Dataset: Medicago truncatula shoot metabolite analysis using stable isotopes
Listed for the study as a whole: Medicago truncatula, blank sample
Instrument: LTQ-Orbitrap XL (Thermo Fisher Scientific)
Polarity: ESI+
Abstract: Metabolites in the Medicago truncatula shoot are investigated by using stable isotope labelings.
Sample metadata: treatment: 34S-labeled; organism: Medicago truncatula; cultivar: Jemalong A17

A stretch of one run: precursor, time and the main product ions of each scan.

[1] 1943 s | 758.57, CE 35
(647.46, 2)
(673.16, 3)
(712.42, 5)
(713.50, 3)
(714.45, 100)
(715.29, 4)
(722.21, 2)
(728.08, 2)
(740.49, 5)

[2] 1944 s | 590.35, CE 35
(189.34, 30)
(203.26, 23)
(211.11, 21)
(215.28, 23)
(263.33, 20)
(271.41, 44)
(278.38, 31)
(289.09, 46)
(294.86, 16)
(306.93, 43)
(324.14, 19)
(342.53, 21)
(365.33, 15)
(378.48, 17)
(379.24, 18)
(387.96, 71)
(442.46, 15)
(446.99, 64)
(457.29, 31)
(508.20, 24)
(515.96, 28)
(517.46, 25)
(530.30, 31)
(532.60, 31)
(537.27, 30)
(544.32, 16)
(547.55, 32)
(549.03, 19)
(554.94, 23)
(558.29, 38)
(560.18, 17)
(566.71, 15)
(567.98, 38)
(572.34, 100)
(573.19, 43)
(581.45, 35)

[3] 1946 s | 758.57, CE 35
(388.43, 3)
(415.17, 4)
(473.55, 3)
(477.39, 3)
(502.53, 5)
(511.42, 3)
(540.51, 3)
(554.26, 2)
(568.54, 5)
(586.71, 2)
(596.34, 5)
(597.30, 2)
(601.65, 2)
(608.28, 2)
(614.22, 3)
(615.89, 4)
(653.68, 2)
(655.56, 4)
(672.77, 3)
(690.58, 4)
(712.16, 3)
(714.51, 100)
(715.63, 9)
(717.50, 2)
(727.19, 4)
(740.05, 15)
(740.88, 7)
(742.20, 2)

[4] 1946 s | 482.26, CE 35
(175.31, 2)
(192.96, 6)
(230.96, 21)
(249.01, 22)
(265.01, 19)
(301.15, 2)
(304.97, 3)
(340.61, 2)
(350.18, 6)
(351.09, 100)
(374.76, 2)
(384.42, 5)
(393.72, 3)
(397.83, 2)
(419.15, 3)
(422.34, 3)
(437.33, 3)
(438.40, 2)
(446.66, 4)
(447.96, 3)
(450.21, 5)
(450.84, 2)
(453.86, 2)
(459.46, 3)
(463.54, 8)
(464.52, 10)
(466.59, 2)

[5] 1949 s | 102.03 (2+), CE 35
(59.90, 100)
(81.83, 63)
(86.04, 10)
(90.65, 30)

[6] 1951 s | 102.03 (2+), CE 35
(59.94, 100)
(74.98, 3)
(81.78, 81)
(85.99, 10)
(90.71, 54)
(102.32, 3)
(111.03, 3)

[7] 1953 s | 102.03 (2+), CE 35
(59.90, 100)
(75.07, 3)
(81.80, 73)
(85.94, 11)
(90.70, 43)
(111.49, 2)

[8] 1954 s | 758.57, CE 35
(235.89, 2)
(240.09, 3)
(281.05, 2)
(282.13, 2)
(379.31, 2)
(439.54, 3)
(467.19, 4)
(477.35, 3)
(493.42, 6)
(502.39, 6)
(503.76, 4)
(511.48, 2)
(555.09, 5)
(557.64, 3)
(575.60, 2)
(597.34, 4)
(598.41, 2)
(618.46, 3)
(627.71, 5)
(641.37, 3)
(655.32, 2)
(657.41, 3)
(660.53, 3)
(671.50, 19)
(673.31, 6)
(696.39, 3)
(697.65, 3)
(715.44, 100)
(716.40, 11)
(723.24, 11)
(726.25, 3)
(727.57, 2)
(740.91, 5)
(741.52, 26)

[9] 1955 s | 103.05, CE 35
(59.93, 100)
(75.07, 3)
(81.80, 87)
(85.94, 11)
(90.70, 50)
(91.49, 2)

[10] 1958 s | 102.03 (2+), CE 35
(59.92, 100)
(75.04, 3)
(81.83, 58)
(86.07, 10)
(90.70, 33)

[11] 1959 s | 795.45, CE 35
(269.40, 5)
(343.54, 5)
(383.41, 5)
(425.15, 8)
(453.41, 10)
(471.20, 21)
(489.48, 11)
(539.27, 6)
(541.44, 5)
(568.30, 8)
(571.03, 7)
(578.81, 8)
(602.43, 6)
(620.71, 7)
(625.15, 5)
(631.74, 5)
(657.28, 5)
(665.39, 11)
(672.39, 18)
(685.08, 7)
(689.44, 6)
(695.31, 6)
(707.43, 8)
(709.35, 17)
(731.25, 8)
(735.60, 8)
(740.50, 5)
(741.28, 20)
(749.02, 13)
(750.75, 13)
(751.71, 17)
(753.78, 5)
(758.87, 16)
(759.47, 43)
(763.15, 19)
(777.03, 100)

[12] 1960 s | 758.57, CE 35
(272.10, 13)
(281.50, 14)
(285.44, 12)
(327.45, 14)
(338.80, 10)
(355.16, 8)
(359.19, 7)
(366.15, 10)
(457.03, 7)
(478.49, 34)
(483.39, 7)
(502.77, 15)
(521.85, 34)
(533.19, 9)
(537.60, 20)
(589.34, 8)
(597.48, 33)
(615.10, 11)
(616.67, 23)
(618.91, 9)
(656.05, 12)
(659.54, 9)
(660.55, 11)
(666.39, 11)
(671.53, 8)
(672.49, 16)
(693.31, 8)
(698.62, 18)
(712.33, 64)
(713.23, 13)
(714.64, 100)
(715.53, 43)
(716.56, 13)
(722.21, 10)
(740.33, 73)
(741.14, 8)

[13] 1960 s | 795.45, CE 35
(248.99, 4)
(303.02, 4)
(428.94, 5)
(457.19, 12)
(469.85, 4)
(478.74, 4)
(511.53, 8)
(513.23, 100)
(516.30, 6)
(517.44, 5)
(540.39, 4)
(557.10, 3)
(560.29, 4)
(565.27, 10)
(567.57, 4)
(571.88, 3)
(594.01, 6)
(624.11, 5)
(632.45, 4)
(634.56, 9)
(673.17, 4)
(678.11, 8)
(695.11, 5)
(706.63, 4)
(711.31, 4)
(714.30, 14)
(715.22, 4)
(724.52, 4)
(732.98, 4)
(751.70, 3)
(752.54, 22)
(760.23, 24)
(764.54, 4)
(767.36, 4)
(778.37, 38)
(779.19, 6)

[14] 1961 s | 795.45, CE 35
(289.08, 3)
(307.12, 10)
(377.46, 3)
(395.42, 3)
(407.38, 7)
(423.27, 13)
(425.37, 7)
(435.37, 11)
(441.26, 15)
(443.14, 3)
(452.55, 3)
(453.31, 31)
(471.22, 94)
(488.56, 6)
(489.25, 11)
(657.32, 7)
(675.19, 3)
(713.25, 8)
(723.47, 3)
(730.55, 3)
(731.19, 13)
(740.64, 3)
(741.37, 20)
(749.06, 17)
(759.17, 88)
(777.14, 100)

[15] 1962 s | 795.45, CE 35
(250.17, 6)
(253.53, 5)
(407.47, 5)
(426.36, 6)
(429.39, 5)
(438.79, 9)
(457.41, 34)
(467.04, 7)
(469.01, 5)
(472.13, 13)
(490.38, 5)
(512.57, 9)
(513.36, 74)
(515.97, 5)
(556.95, 5)
(579.64, 6)
(603.18, 9)
(616.33, 7)
(634.39, 7)
(658.95, 10)
(689.56, 23)
(690.53, 12)
(693.36, 5)
(698.70, 14)
(710.86, 13)
(716.38, 7)
(731.13, 16)
(733.03, 6)
(736.65, 12)
(737.46, 10)
(750.26, 13)
(752.62, 6)
(760.40, 10)
(764.67, 14)
(773.60, 6)
(778.10, 100)

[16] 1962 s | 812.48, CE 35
(257.50, 6)
(324.30, 4)
(355.53, 12)
(391.17, 15)
(408.50, 21)
(417.36, 12)
(428.20, 7)
(445.44, 7)
(467.46, 7)
(509.47, 4)
(552.14, 5)
(558.12, 11)
(606.57, 16)
(611.42, 33)
(640.73, 6)
(649.24, 32)
(667.39, 13)
(671.64, 15)
(674.62, 52)
(695.92, 11)
(698.31, 25)
(726.74, 12)
(727.36, 21)
(731.21, 29)
(748.55, 12)
(753.35, 48)
(754.35, 36)
(758.63, 7)
(766.40, 72)
(769.50, 22)
(775.48, 29)
(781.61, 38)
(782.64, 11)
(789.84, 30)
(794.58, 100)
(795.66, 6)

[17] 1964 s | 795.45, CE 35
(289.14, 2)
(307.06, 9)
(377.43, 3)
(389.46, 2)
(395.43, 3)
(407.35, 7)
(423.22, 13)
(425.29, 10)
(435.28, 11)
(441.28, 18)
(443.43, 2)
(453.28, 32)
(471.19, 97)
(488.27, 4)
(489.04, 13)
(657.21, 8)
(675.14, 3)
(695.40, 3)
(713.08, 11)
(723.32, 5)
(731.09, 16)
(740.54, 2)
(741.27, 20)
(749.04, 20)
(758.68, 17)
(759.29, 65)
(777.14, 100)

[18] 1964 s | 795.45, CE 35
(247.39, 6)
(263.21, 6)
(399.24, 10)
(413.55, 7)
(429.05, 10)
(441.45, 5)
(442.47, 11)
(443.28, 12)
(457.15, 18)
(472.44, 9)
(473.66, 9)
(492.31, 9)
(504.06, 5)
(511.35, 10)
(513.30, 100)
(516.42, 8)
(568.38, 5)
(599.00, 6)
(613.52, 10)
(634.77, 8)
(653.28, 10)
(654.24, 5)
(655.28, 10)
(666.67, 6)
(673.45, 10)
(689.62, 10)
(731.28, 12)
(733.53, 6)
(734.88, 10)
(737.29, 11)
(751.70, 23)
(752.58, 13)
(759.06, 14)
(764.08, 5)
(773.14, 20)
(778.35, 46)

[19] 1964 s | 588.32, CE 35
(201.09, 10)
(213.02, 4)
(217.35, 3)
(230.91, 66)
(241.43, 3)
(249.04, 40)
(254.57, 3)
(264.65, 4)
(269.37, 4)
(285.31, 5)
(287.16, 3)
(303.19, 100)
(305.30, 10)
(318.56, 6)
(319.22, 46)
(320.51, 6)
(321.13, 16)
(336.99, 50)
(348.62, 3)
(354.95, 43)
(392.67, 5)
(409.20, 6)
(426.33, 5)
(457.85, 4)
(489.49, 3)
(501.92, 7)
(510.30, 4)
(512.35, 3)
(525.33, 3)
(543.78, 13)
(552.13, 15)
(553.05, 5)
(569.64, 23)
(570.61, 100)
(571.44, 4)
(579.12, 4)

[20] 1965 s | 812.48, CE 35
(383.53, 11)
(411.72, 30)
(459.51, 34)
(516.30, 51)
(520.71, 11)
(521.54, 5)
(534.12, 14)
(540.59, 22)
(545.80, 22)
(550.80, 37)
(551.67, 17)
(565.42, 16)
(646.15, 35)
(651.68, 18)
(659.16, 29)
(671.67, 22)
(708.64, 41)
(714.85, 10)
(722.23, 9)
(727.70, 5)
(736.37, 19)
(752.98, 12)
(754.29, 49)
(776.18, 61)
(777.01, 16)
(778.58, 52)
(793.26, 10)
(794.39, 100)

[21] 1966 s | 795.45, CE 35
(289.20, 4)
(307.02, 11)
(377.46, 4)
(389.31, 3)
(395.32, 4)
(407.38, 9)
(409.41, 4)
(423.25, 18)
(425.31, 13)
(435.41, 12)
(441.27, 17)
(443.30, 3)
(453.34, 36)
(471.18, 100)
(488.47, 3)
(489.19, 16)
(513.29, 2)
(615.17, 2)
(657.26, 7)
(675.18, 3)
(695.02, 2)
(713.22, 7)
(723.15, 5)
(730.53, 4)
(731.16, 18)
(741.26, 25)
(748.52, 5)
(749.14, 22)
(750.36, 3)
(758.67, 13)
(759.31, 73)
(776.57, 20)
(777.25, 99)

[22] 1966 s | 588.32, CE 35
(201.09, 7)
(213.14, 4)
(231.03, 52)
(237.17, 2)
(248.81, 28)
(250.02, 3)
(265.13, 4)
(267.26, 4)
(285.07, 3)
(297.22, 2)
(303.16, 89)
(305.18, 3)
(311.04, 3)
(319.18, 39)
(320.61, 7)
(321.27, 9)
(323.12, 4)
(336.90, 44)
(339.00, 3)
(351.57, 3)
(354.85, 40)
(391.94, 5)
(392.65, 4)
(419.39, 4)
(459.80, 3)
(485.57, 2)
(529.30, 3)
(542.23, 2)
(543.24, 4)
(544.31, 3)
(551.77, 8)
(552.70, 3)
(568.97, 4)
(569.65, 18)
(570.60, 100)
(575.88, 3)

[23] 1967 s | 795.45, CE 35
(285.41, 11)
(293.41, 10)
(308.09, 16)
(443.30, 18)
(444.63, 10)
(457.25, 13)
(461.39, 11)
(489.28, 9)
(490.10, 10)
(501.31, 11)
(512.42, 12)
(513.39, 79)
(547.53, 10)
(552.29, 8)
(557.14, 17)
(581.55, 10)
(604.60, 14)
(638.22, 24)
(650.65, 9)
(653.69, 27)
(689.79, 16)
(690.59, 8)
(698.92, 16)
(702.01, 12)
(705.44, 20)
(710.37, 18)
(724.35, 8)
(736.01, 8)
(749.82, 13)
(750.95, 41)
(752.21, 9)
(752.84, 17)
(760.45, 36)
(778.22, 100)
(780.34, 32)
(783.40, 22)

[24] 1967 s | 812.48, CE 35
(287.32, 45)
(304.20, 38)
(315.26, 18)
(317.29, 18)
(334.29, 17)
(379.29, 38)
(397.27, 13)
(398.93, 24)
(438.39, 12)
(550.02, 12)
(568.13, 29)
(586.42, 30)
(633.98, 21)
(637.91, 27)
(665.30, 39)
(671.24, 38)
(680.90, 47)
(704.31, 29)
(710.55, 13)
(711.84, 24)
(714.39, 17)
(715.14, 32)
(724.27, 34)
(726.84, 30)
(734.84, 40)
(740.36, 59)
(748.04, 46)
(749.37, 68)
(751.93, 27)
(753.24, 55)
(754.41, 100)
(758.87, 30)
(768.45, 65)
(769.36, 21)
(794.52, 59)
(795.75, 41)

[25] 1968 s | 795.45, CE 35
(271.13, 3)
(307.00, 11)
(377.33, 3)
(389.56, 3)
(395.53, 3)
(405.26, 3)
(407.32, 6)
(422.62, 3)
(423.24, 10)
(425.43, 10)
(435.34, 12)
(441.25, 18)
(443.22, 5)
(453.20, 34)
(471.20, 100)
(471.98, 2)
(488.55, 6)
(489.18, 14)
(513.26, 2)
(657.32, 8)
(675.19, 4)
(695.25, 3)
(713.08, 8)
(720.38, 2)
(723.21, 3)
(731.05, 16)
(741.26, 25)
(748.55, 7)
(749.22, 13)
(750.33, 5)
(751.26, 2)
(759.14, 88)
(775.43, 2)
(776.51, 19)
(777.21, 98)
(778.29, 4)

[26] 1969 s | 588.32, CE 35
(231.01, 68)
(248.33, 9)
(249.11, 40)
(261.04, 5)
(265.26, 11)
(282.92, 6)
(289.60, 5)
(296.86, 10)
(299.29, 10)
(302.99, 100)
(316.43, 7)
(319.16, 40)
(320.85, 14)
(336.99, 55)
(349.89, 6)
(354.91, 39)
(370.16, 5)
(371.34, 5)
(391.24, 9)
(392.78, 7)
(408.99, 5)
(466.17, 5)
(480.80, 5)
(502.57, 8)
(514.79, 5)
(520.37, 5)
(521.11, 5)
(525.36, 8)
(542.26, 5)
(544.35, 14)
(549.68, 7)
(552.79, 19)
(569.87, 34)
(570.64, 76)
(571.46, 11)
(579.58, 5)

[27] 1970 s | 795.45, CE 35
(275.36, 34)
(429.42, 14)
(443.19, 26)
(472.36, 51)
(487.43, 25)
(489.38, 16)
(492.52, 21)
(513.11, 97)
(546.42, 16)
(558.54, 25)
(561.54, 20)
(567.41, 19)
(606.96, 27)
(627.79, 16)
(634.63, 31)
(653.62, 14)
(673.60, 20)
(689.08, 36)
(698.42, 62)
(706.35, 18)
(711.51, 70)
(715.40, 21)
(716.62, 32)
(732.83, 18)
(736.80, 49)
(748.98, 24)
(750.80, 51)
(751.67, 38)
(752.48, 23)
(753.58, 93)
(760.03, 100)
(762.66, 14)
(764.46, 21)
(778.28, 94)
(778.97, 41)
(787.20, 40)

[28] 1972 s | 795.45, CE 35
(275.20, 11)
(287.30, 11)
(314.41, 11)
(321.18, 14)
(347.13, 12)
(355.47, 23)
(399.42, 30)
(421.46, 22)
(449.83, 53)
(457.14, 23)
(473.14, 10)
(495.32, 41)
(507.37, 15)
(535.29, 11)
(547.58, 30)
(582.72, 24)
(612.39, 36)
(628.14, 19)
(633.61, 78)
(645.47, 50)
(654.39, 30)
(675.47, 28)
(711.71, 13)
(721.74, 26)
(724.53, 31)
(729.12, 23)
(731.42, 28)
(732.56, 26)
(735.37, 33)
(741.30, 11)
(749.19, 40)
(751.32, 23)
(759.94, 18)
(763.40, 25)
(767.09, 21)
(777.38, 100)

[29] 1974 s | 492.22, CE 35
(165.22, 3)
(166.08, 2)
(167.18, 4)
(179.21, 5)
(181.12, 5)
(194.27, 4)
(209.18, 100)
(223.23, 6)
(226.05, 3)
(251.07, 7)
(275.20, 4)
(317.28, 8)
(335.26, 6)
(421.21, 12)
(439.12, 16)

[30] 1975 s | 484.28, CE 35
(145.10, 3)
(231.06, 13)
(248.94, 100)
(304.66, 15)
(322.87, 7)
(392.85, 11)
(465.46, 3)
(466.36, 2)

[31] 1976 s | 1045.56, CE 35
(537.05, 21)
(571.17, 81)
(681.79, 66)
(762.46, 50)
(865.58, 19)
(889.20, 25)
(897.79, 53)
(971.56, 96)
(982.17, 95)
(990.26, 100)
(1013.27, 39)
(1027.95, 46)

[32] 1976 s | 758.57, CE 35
(333.99, 29)
(421.62, 21)
(434.52, 27)
(441.09, 27)
(446.78, 16)
(449.13, 14)
(495.74, 40)
(496.45, 55)
(502.38, 51)
(510.40, 35)
(518.55, 16)
(525.66, 26)
(544.61, 16)
(582.31, 30)
(585.94, 15)
(596.73, 15)
(598.78, 43)
(612.56, 15)
(615.68, 40)
(617.22, 42)
(626.34, 22)
(628.39, 16)
(644.44, 53)
(655.21, 22)
(660.49, 14)
(672.78, 32)
(673.93, 25)
(686.35, 20)
(704.47, 16)
(712.07, 49)
(715.02, 32)
(726.39, 27)
(728.67, 18)
(740.46, 100)
(741.41, 20)
(749.84, 42)

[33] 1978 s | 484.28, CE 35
(144.80, 4)
(231.03, 18)
(248.90, 100)
(304.26, 2)
(304.88, 11)
(322.75, 6)
(359.19, 3)
(392.89, 13)

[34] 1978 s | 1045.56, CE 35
(589.64, 31)
(610.24, 15)
(638.45, 19)
(718.68, 29)
(736.97, 28)
(795.44, 45)
(854.09, 21)
(883.35, 19)
(883.97, 21)
(966.62, 30)
(990.13, 8)
(1002.59, 100)
(1010.40, 7)
(1011.39, 11)
(1015.84, 10)
(1029.11, 13)

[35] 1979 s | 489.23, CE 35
(287.08, 78)
(357.23, 24)
(401.33, 12)
(431.31, 100)

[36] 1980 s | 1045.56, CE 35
(298.98, 32)
(423.59, 39)
(539.54, 16)
(581.32, 7)
(599.37, 18)
(612.29, 35)
(763.04, 8)
(773.44, 31)
(865.14, 28)
(886.69, 16)
(899.12, 30)
(925.23, 23)
(973.01, 100)
(982.62, 3)
(983.60, 22)
(989.83, 19)
(990.92, 7)
(1000.67, 12)
(1014.47, 20)
(1027.84, 18)
(1028.70, 7)

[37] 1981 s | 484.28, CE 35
(144.88, 4)
(231.19, 14)
(248.95, 100)
(304.70, 11)
(322.77, 4)
(358.98, 4)
(392.31, 4)
(392.92, 9)

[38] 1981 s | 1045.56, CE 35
(384.16, 35)
(404.48, 77)
(492.47, 44)
(553.46, 65)
(589.35, 75)
(611.43, 45)
(635.52, 42)
(723.64, 40)
(755.53, 64)
(844.47, 29)
(869.76, 73)
(899.39, 59)
(961.02, 100)
(1003.60, 87)
(1015.19, 16)

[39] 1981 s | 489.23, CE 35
(287.15, 72)
(357.14, 24)
(401.36, 12)
(431.25, 100)
(471.27, 3)

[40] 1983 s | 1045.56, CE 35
(423.57, 74)
(541.91, 32)
(652.36, 14)
(680.28, 100)
(681.64, 10)
(711.24, 30)
(715.46, 22)
(774.54, 41)
(795.76, 23)
(815.31, 41)
(866.45, 34)
(881.64, 39)
(883.62, 45)
(884.54, 30)
(896.41, 26)
(945.28, 44)
(973.50, 34)
(983.29, 39)
(984.72, 39)
(997.02, 21)
(1001.74, 81)
(1009.62, 52)
(1014.47, 63)
(1019.87, 58)
(1020.47, 22)
(1027.13, 38)
(1028.74, 58)
